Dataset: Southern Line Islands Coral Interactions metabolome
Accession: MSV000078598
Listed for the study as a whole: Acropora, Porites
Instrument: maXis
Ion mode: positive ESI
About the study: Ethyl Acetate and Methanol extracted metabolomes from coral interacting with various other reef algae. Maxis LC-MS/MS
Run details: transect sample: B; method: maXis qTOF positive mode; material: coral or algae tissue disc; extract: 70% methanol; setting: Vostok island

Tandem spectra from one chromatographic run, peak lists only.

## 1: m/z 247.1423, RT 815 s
135.0650 [1.00] 141.0194 [0.53] 178.9401 [0.50] 106.0720 [0.48]
136.0715 [0.46] 167.9365 [0.42] 192.0701 [0.42] 113.9518 [0.42]
173.0361 [0.41] 158.9376 [0.40] 132.9206 [0.38] 177.9297 [0.38]
175.9810 [0.37] 233.1565 [0.37] 176.9276 [0.36] 175.9335 [0.35]
188.1074 [0.34] 134.9593 [0.33]

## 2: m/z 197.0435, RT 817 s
156.9855 [1.00] 174.9993 [0.81] 138.9709 [0.62] 138.9940 [0.57]
121.1174 [0.53] 156.9489 [0.47] 118.9411 [0.44] 140.9703 [0.42]
116.9890 [0.40] 120.9599 [0.40] 176.9990 [0.40] 147.1064 [0.38]
166.9841 [0.34] 99.9555 [0.30] 158.9878 [0.30] 126.0538 [0.29]
173.1775 [0.18] 143.8749 [0.06]

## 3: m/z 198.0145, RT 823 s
156.9843 [1.00] 174.9888 [0.69] 177.0044 [0.50] 138.9663 [0.49]
181.9400 [0.48] 180.9399 [0.42] 147.0002 [0.41] 158.9862 [0.40]
140.9734 [0.38] 114.9633 [0.38] 134.9547 [0.37] 135.9299 [0.35]
120.9647 [0.34] 101.9293 [0.33] 117.0816 [0.32] 107.0006 [0.32]
122.9681 [0.32] 184.9783 [0.31]

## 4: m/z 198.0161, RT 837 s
138.9662 [1.00] 120.9668 [0.53] 156.9798 [0.50] 158.9897 [0.45]
174.9964 [0.35] 176.9957 [0.31] 62.8960 [0.30] 107.9912 [0.29]
140.9637 [0.28] 107.0037 [0.26] 113.9731 [0.26] 128.9758 [0.25]
125.0524 [0.24] 148.0930 [0.24] 140.9816 [0.23] 168.9860 [0.21]
96.9555 [0.19] 121.9491 [0.19]

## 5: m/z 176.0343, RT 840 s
156.9795 [1.00] 73.0247 [0.39] 96.9536 [0.34] 120.9729 [0.34]
97.9715 [0.32] 138.9697 [0.31] 140.9626 [0.31] 151.9694 [0.27]
122.9601 [0.26] 155.0025 [0.26] 91.0661 [0.25] 118.9324 [0.25]
123.0506 [0.24] 158.9853 [0.24] 133.9438 [0.23] 113.9710 [0.16]
